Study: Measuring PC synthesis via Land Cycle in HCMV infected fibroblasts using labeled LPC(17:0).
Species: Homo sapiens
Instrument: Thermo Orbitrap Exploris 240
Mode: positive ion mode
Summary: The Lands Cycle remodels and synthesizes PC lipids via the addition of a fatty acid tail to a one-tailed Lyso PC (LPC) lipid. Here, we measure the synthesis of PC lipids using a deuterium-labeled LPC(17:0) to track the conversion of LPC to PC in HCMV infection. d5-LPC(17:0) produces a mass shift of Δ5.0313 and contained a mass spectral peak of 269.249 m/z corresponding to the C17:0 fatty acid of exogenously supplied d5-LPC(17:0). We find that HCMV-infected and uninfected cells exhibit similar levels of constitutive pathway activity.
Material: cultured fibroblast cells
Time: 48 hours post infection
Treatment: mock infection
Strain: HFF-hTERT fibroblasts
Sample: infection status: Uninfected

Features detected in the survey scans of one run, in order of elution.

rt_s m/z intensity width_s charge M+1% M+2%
323 266.1726 5.0e4 7 - - -
324 543.4181 2.9e5 7 1 37 -
324 398.3629 2.6e5 49 - - -
324 327.2893 1.3e5 6 1 27 -
324 560.3708 7.7e4 6 - - -
324 345.2998 6.0e4 7 - - -
324 355.2842 5.6e4 5 - - -
325 593.4420 3.1e5 4 2 60 -
325 722.4961 2.9e5 8 1 38 -
325 419.2369 1.8e5 6 1 34 -
325 439.3393 1.5e5 7 1 27 29
325 690.4701 1.4e5 8 1 46 -
325 380.3522 6.5e4 50 - - -
326 417.3574 7.6e4 7 - - -
326 635.3298 7.2e4 7 1 65 -
327 571.4288 2.9e5 4 2 45 -
327 635.4887 2.0e5 5 2 60 -
327 483.3468 1.2e5 33 - - -
327 328.3209 1.0e5 5 - - -
327 420.3448 7.3e4 16 - - -
327 399.3663 7.1e4 42 - - -
327 455.3343 5.7e5 5 1 26 -
327 415.3418 2.7e5 5 1 33 -
327 481.3310 9.0e4 5 - - -
327 450.3789 9.0e4 5 1 34 -
327 498.3578 7.7e4 5 - - -
327 296.2947 6.4e4 7 - - -
327 597.4838 5.1e4 5 - - -
328 549.4159 1.6e5 4 2 53 -
328 788.5518 6.5e4 3 - - -
328 888.6027 6.0e4 3 - - -
328 485.3602 5.5e4 3 - - -
329 459.4155 6.2e4 3 - - -
330 650.4389 3.6e5 9 1 33 8
330 473.4313 2.6e5 5 - - -
330 445.4000 1.7e5 5 - - -
330 527.4027 1.6e5 3 2 58 -
330 430.3639 1.0e5 5 - - -
330 228.1958 8.6e4 5 - - -
330 283.2631 7.4e4 29 - - -
330 250.1777 7.3e4 6 - - -
330 337.2712 6.6e4 5 - - -
331 664.5094 1.9e5 5 2 78 -
331 317.3049 1.8e5 5 - - -
331 530.4204 9.3e4 9 1 32 -
331 417.3363 7.9e4 6 - - -
331 698.5407 7.8e4 3 - - -
331 683.5014 7.1e4 6 - - -
332 397.2923 2.1e5 6 1 22 -
332 814.6240 1.5e5 4 - - -
332 476.4309 1.2e5 5 - - -
332 309.2788 9.5e4 8 - - -
332 662.4999 9.2e4 10 - - -
332 315.2317 7.6e4 6 - - -
332 992.7442 7.4e4 5 - - -
332 490.2281 6.1e4 16 - - -
332 567.5819 1.8e5 5 1 32 -
332 693.5302 1.7e5 7 2 75 -
332 710.4961 1.6e5 12 1 39 -
332 715.5274 1.3e5 7 1 48 -
332 427.3394 1.0e5 5 - - -
332 539.5508 9.9e4 14 - - -
332 505.3897 9.3e4 4 2 55 -
332 536.3710 6.4e4 5 - - -
332 492.4258 6.1e4 12 - - -
332 405.3573 5.9e4 4 - - -
333 363.2503 3.6e5 5 1 18 -
333 442.3890 2.0e5 5 - - -
333 341.2685 8.7e4 6 - - -
333 402.3941 6.7e4 6 - - -
334 306.2766 5.6e5 7 1 23 -
334 363.1818 1.2e5 3 - - -
334 400.3421 1.2e5 7 - - -
334 641.4035 1.0e5 3 - - -
334 431.1691 9.8e4 7 - - -
334 948.7180 8.5e4 3 1 49 -
334 499.1565 6.5e4 6 - - -
334 681.4852 5.7e4 8 - - -
334 663.5033 5.7e4 6 - - -
335 770.5978 2.3e5 3 1 37 -
335 295.1942 2.1e5 4 - - -
335 355.2519 1.7e5 6 - - -
335 551.4345 9.4e4 3 - - -
335 462.2658 5.0e4 9 - - -
336 676.4541 3.8e5 10 1 37 -
336 904.6916 1.4e5 3 - - -
336 508.3760 1.0e5 15 - - -
336 213.1849 9.4e4 4 - - -
336 706.5013 9.3e4 10 - - -
336 725.5148 6.5e4 14 - - -
336 733.5181 5.4e4 9 - - -
336 406.2974 5.3e5 5 1 21 104
336 444.3854 4.8e5 6 1 37 -
336 343.3204 4.0e5 5 - - -
336 446.3454 3.3e5 5 1 37 29
336 714.6222 3.3e5 5 1 69 -
336 722.5509 2.6e5 3 2 66 -
336 384.3157 2.4e5 5 1 29 107
336 726.6403 2.4e5 3 - - -
336 707.5984 2.3e5 3 - - -
336 653.5024 2.0e5 4 - - -
336 668.4667 1.9e5 3 - - -
336 443.3892 1.8e5 4 - - -
336 384.3278 1.7e5 4 - - -
336 445.3489 1.6e5 5 - - -
336 664.5845 1.6e5 5 - - -
336 429.3190 1.5e5 5 - - -
336 466.2747 1.4e5 6 - - -
336 299.2943 1.4e5 6 - - -
336 494.3111 1.4e5 6 - - -
336 473.2825 1.3e5 8 - - -
336 721.4891 1.3e5 4 - - -
336 693.6134 1.1e5 8 - - -
336 428.3225 1.1e5 5 - - -
336 808.6121 1.0e5 4 - - -
336 439.2560 8.6e4 6 - - -
336 465.3162 6.3e4 5 - - -
336 436.3550 6.2e4 13 - - -
336 552.4019 5.3e4 6 - - -
337 812.7131 5.3e5 4 1 49 -
337 746.5944 5.3e5 3 - - -
337 450.3044 5.2e5 5 1 26 51
337 249.2576 4.8e5 4 - - -
337 768.6316 4.7e5 3 1 23 -
337 443.2679 3.9e5 6 1 21 -
337 772.5907 3.8e5 4 - - -
337 769.5721 3.6e5 4 1 57 -
337 769.6467 3.5e5 3 - - -
337 764.6051 3.2e5 3 - - -
337 209.1172 3.2e5 30 - - -
337 449.3408 2.8e5 6 - - -
337 424.3078 2.8e5 5 - - -
337 449.2847 2.4e5 6 - - -
337 801.5746 2.1e5 3 - - -
337 763.5644 1.8e5 3 - - -
337 852.7243 1.8e5 4 - - -
337 1108.9312 1.7e5 3 - - -
337 399.3273 1.7e5 4 - - -
337 783.6115 1.7e5 3 - - -
337 415.3576 1.6e5 4 - - -
337 537.1913 1.5e5 7 - - -
337 860.6655 1.5e5 3 - - -
337 439.3198 1.4e5 3 - - -
337 798.6982 1.4e5 3 - - -
337 790.6008 1.4e5 3 - - -
337 327.3257 1.4e5 5 - - -
337 725.6088 1.4e5 4 - - -
337 517.2895 1.3e5 5 - - -
337 811.7172 1.2e5 3 - - -
337 500.4479 1.2e5 5 - - -
337 458.4203 1.1e5 10 - - -
337 723.6102 1.0e5 4 - - -
337 768.5757 9.5e4 4 - - -
337 427.2904 9.2e4 4 - - -
337 700.2517 7.5e4 17 - - -
337 437.3234 7.5e4 9 - - -
337 363.2530 7.2e4 12 - - -
337 464.3563 7.1e4 4 - - -
337 454.3738 5.7e4 13 - - -
338 784.6817 4.9e5 3 1 40 -
338 416.3541 4.9e5 6 1 21 20
338 726.5720 4.7e5 3 1 46 -
338 767.6347 3.8e5 5 - - -
338 469.3114 3.7e5 6 1 29 -
338 791.5968 2.9e5 3 1 33 -
338 809.6077 2.8e5 4 - - -
338 421.3094 2.7e5 6 1 28 50
338 798.7163 2.3e5 5 1 73 -
338 824.7133 2.3e5 3 - - -
338 468.3149 2.2e5 5 - - -
338 423.2678 2.0e5 6 - - -
338 669.4857 1.4e5 7 - - -
338 719.5781 1.3e5 5 - - -
338 679.4730 1.2e5 7 - - -
338 484.4166 1.1e5 4 - - -
338 467.3513 1.1e5 4 - - -
338 807.5917 1.0e5 4 - - -
338 688.4987 1.0e5 4 - - -
338 472.2854 1.0e5 5 - - -
338 517.2723 9.7e4 4 - - -
338 279.0932 9.7e4 7 - - -
338 453.2247 8.7e4 14 - - -
338 358.3679 8.6e4 8 - - -
338 448.2691 8.3e4 6 - - -
338 498.3998 8.2e4 7 - - -
338 445.2497 8.1e4 6 - - -
338 502.4463 8.0e4 9 - - -
338 539.4778 7.8e4 3 - - -
338 516.2932 7.7e4 7 - - -
338 565.2504 6.8e4 5 - - -
338 732.5167 6.7e4 12 - - -
338 455.3147 6.5e4 11 - - -
338 418.3891 5.9e4 7 - - -
338 493.3476 5.5e4 5 - - -
338 420.3130 5.1e4 6 - - -
339 428.2794 2.5e5 6 - - -
339 495.3076 1.8e5 6 - - -
339 816.6395 1.7e5 4 - - -
339 465.2498 1.7e5 6 - - -
339 324.3259 1.4e5 7 - - -
339 449.2724 1.2e5 5 - - -
339 533.2374 1.1e5 5 - - -
339 504.4427 9.5e4 4 - - -
339 485.4358 9.4e4 5 - - -
339 511.2554 7.6e4 6 - - -
340 752.0733 1.6e5 5 - - -
340 386.3628 1.5e5 3 - - -
340 750.5270 1.0e5 6 1 49 -
341 702.2129 3.4e5 4 1 59 42
341 368.4250 1.6e5 7 - - -
341 578.4177 6.4e4 6 - - -
341 772.6134 1.6e5 3 1 38 -
341 734.5327 1.4e5 12 1 45 -
341 724.5119 1.3e5 12 - - -
341 677.5820 1.2e5 7 1 51 -
341 781.0945 8.5e4 5 - - -
342 682.5457 5.5e5 3 1 33 -
342 825.6763 1.4e5 6 1 56 -
342 364.3186 8.9e4 3 1 39 -
342 681.4546 7.9e4 3 - - -
342 307.2800 7.7e4 7 - - -
343 402.3214 1.5e5 5 - - -
343 314.3416 1.3e5 5 - - -
343 743.5793 1.1e5 5 1 47 -
343 355.0699 7.7e4 7 - - -
343 374.3436 6.8e4 3 - - -
343 379.2991 6.5e4 4 - - -
344 331.3206 5.1e5 5 1 22 -
344 411.3081 2.0e5 7 1 35 -
344 394.3469 1.7e5 9 1 30 -
344 286.3015 1.4e5 8 - - -
344 728.5878 1.4e5 4 - - -
344 490.4466 1.0e5 5 - - -
344 738.4887 9.2e4 2 - - -
344 810.1154 8.6e4 2 - - -
344 371.1013 8.2e4 5 - - -
345 441.3550 1.4e5 4 - - -
345 478.1777 6.6e4 3 - - -
345 241.2719 6.3e4 15 - - -
345 419.3730 6.2e4 3 - - -
345 814.6029 5.9e4 3 - - -
345 281.0511 5.0e4 7 - - -
346 423.3233 5.6e5 5 1 26 -
346 883.7178 1.3e5 5 1 57 -
346 474.3788 8.7e4 21 - - -
346 813.5990 6.5e4 3 - - -
346 311.2944 6.2e4 18 - - -
346 684.5614 8.6e4 5 - - -
346 494.3605 7.4e4 8 - - -
347 240.2686 3.3e5 12 - - -
347 336.3260 2.0e5 5 1 26 -
347 480.4410 1.0e5 4 - - -
347 430.3526 5.3e4 3 - - -
348 440.3020 5.4e4 19 - - -
349 674.5046 8.0e4 7 - - -
349 325.3100 7.4e4 4 - - -
349 640.5354 6.7e4 4 - - -
349 941.7598 5.6e4 4 1 76 -
349 383.3158 5.5e4 6 - - -
349 307.2995 5.4e4 3 - - -
349 395.3131 5.1e4 9 - - -
350 748.5481 3.8e5 10 1 44 14
351 596.5097 6.1e4 4 - - -
351 486.4514 5.0e4 7 - - -
352 266.2841 1.9e5 12 1 21 -
352 540.5349 6.9e4 21 - - -
353 261.1485 2.1e5 6 - - -
353 1169.7144 1.5e5 3 1 68 -
353 736.5486 1.4e5 6 1 45 -
353 298.3103 1.2e5 4 - - -
353 436.3427 6.6e4 11 - - -
353 816.5740 5.2e4 22 - - -
353 422.3264 5.0e4 11 - - -
354 464.3734 5.8e5 5 1 29 -
354 435.3216 5.3e5 6 1 23 -
354 429.2401 4.8e5 6 1 28 -
354 490.3890 4.1e5 7 1 42 -
354 458.4202 1.5e5 6 - - -
354 746.5326 1.1e5 30 - - -
354 722.5324 8.8e4 8 1 57 -
354 363.1566 7.5e4 77 - - -
354 509.5040 6.5e4 5 - - -
354 758.5320 6.0e4 21 - - -
354 770.5312 5.1e4 14 1 55 -
355 259.1903 1.9e5 4 - - -
355 783.5739 1.1e5 3 - - -
355 430.3890 9.7e4 4 - - -
355 819.5584 6.5e4 6 - - -
355 440.3582 6.5e4 20 - - -
355 552.4832 5.0e4 12 - - -
355 472.4359 5.9e5 4 1 31 -
355 393.2974 3.6e5 5 1 22 -
355 401.3414 3.6e5 5 1 28 -
355 1356.7992 1.7e5 3 1 77 30
355 1378.7814 1.2e5 3 1 66 -
355 425.3237 9.8e4 5 - - -
355 383.3308 9.0e4 6 - - -
355 720.5168 7.9e4 5 1 50 -
355 700.8849 7.7e4 3 - - -
355 472.2175 5.4e4 11 - - -
356 345.3363 3.1e5 4 1 24 -
356 476.3944 2.1e5 9 1 24 -
356 814.6030 1.1e5 5 1 51 -
356 757.5946 1.0e5 3 - - -
356 784.5465 7.6e4 13 - - -
356 560.4881 6.7e4 9 - - -
356 504.4621 5.2e4 7 - - -
357 776.2314 5.3e5 4 1 63 34
357 571.3966 2.3e5 5 1 30 -
357 760.6075 8.1e4 5 - - -
357 795.6658 5.7e4 5 - - -
358 1197.6836 1.7e5 4 1 78 -
358 599.3456 1.1e5 3 - - -
358 567.5094 9.7e4 2 - - -
358 772.5478 9.5e4 23 - - -
358 369.3515 7.7e4 4 - - -
358 642.2101 7.7e4 6 1 56 -
358 590.4333 6.7e4 15 - - -
359 537.1914 1.1e5 3 - - -
359 474.4517 8.8e4 4 - - -
359 546.4880 8.0e4 17 - - -
359 386.2723 5.8e4 13 - - -
359 489.3127 3.1e5 17 - - -
359 647.5117 5.7e4 6 - - -
360 962.6764 1.8e5 5 1 59 -
360 967.6315 1.6e5 6 1 68 -
360 853.7074 1.0e5 4 - - -
360 884.5419 9.2e4 6 1 49 -
360 416.3735 8.0e4 3 - - -
361 409.3288 3.9e5 4 1 25 -
361 254.2842 2.6e5 12 - - -
361 369.3362 2.5e5 4 - - -
361 387.3469 2.4e5 4 - - -
361 996.6451 7.7e4 3 - - -
361 338.2842 7.4e4 22 - - -
361 225.1961 5.4e4 30 - - -
362 372.3471 3.2e5 4 1 19 -
362 547.5196 2.2e5 3 - - -
362 323.2255 1.5e5 4 - - -
362 459.2006 1.3e5 6 - - -
362 662.4751 1.0e5 9 1 31 -
362 383.2832 9.6e4 6 - - -
362 391.2132 9.0e4 6 - - -
362 354.3365 8.5e4 6 - - -
362 465.3550 8.0e4 19 - - -
362 889.4974 7.9e4 4 - - -
362 429.3729 6.8e4 4 - - -
362 405.2999 6.2e4 16 - - -
363 303.3046 2.8e5 5 - - -
363 423.2142 2.5e5 97 - - -
363 750.5998 1.7e5 5 1 58 -
363 340.3208 1.6e5 5 - - -
363 593.5976 1.6e5 5 - - -
363 376.2976 1.5e5 5 - - -
363 490.3161 1.4e5 18 - - -
363 1178.7185 1.3e5 4 - - -
363 697.6578 1.3e5 3 - - -
363 329.2427 1.2e5 5 - - -
363 621.6286 1.1e5 5 - - -
363 594.6010 1.1e5 3 - - -
363 911.7490 1.0e5 5 - - -
363 425.4466 1.0e5 5 - - -
363 622.6325 8.6e4 4 - - -
363 296.2947 7.9e4 6 - - -
363 397.4152 7.7e4 5 - - -
363 240.2321 7.1e4 4 - - -
363 254.2478 6.3e4 4 - - -
363 772.2727 6.2e4 13 - - -
363 352.3573 5.9e4 17 - - -
363 397.2300 5.5e4 5 - - -
363 527.1879 5.4e4 9 - - -
364 878.7792 2.3e5 4 1 53 -
364 227.2005 1.3e5 3 - - -
364 1156.7373 1.3e5 6 - - -
364 523.2992 1.3e5 4 - - -
364 750.5639 1.2e5 9 1 51 -
364 824.5425 1.2e5 6 1 39 -
364 586.4523 9.9e4 37 - - -
364 829.4979 9.3e4 4 - - -
364 641.5539 7.7e4 6 - - -
364 781.6104 6.5e4 11 - - -
364 761.5876 5.8e4 6 - - -
364 541.4461 2.1e5 5 1 28 -
364 492.3896 1.6e5 10 - - -
364 760.5480 1.4e5 30 1 53 -
364 425.3389 1.3e5 5 - - -
364 385.3465 1.1e5 5 - - -
364 792.5744 7.3e4 11 - - -
364 764.5793 6.2e4 8 - - -
364 433.2501 5.5e4 14 - - -
364 799.5659 5.4e4 8 - - -
364 621.3863 5.4e4 5 - - -
365 579.4018 4.8e5 7 1 41 -
365 953.7041 1.4e5 6 1 51 -
365 631.4153 1.2e5 5 1 40 -
365 426.3423 8.5e4 7 - - -
365 518.4050 8.3e4 13 - - -
365 552.1964 7.4e4 3 - - -
365 648.4057 7.2e4 4 - - -
365 1103.8665 7.0e4 3 - - -
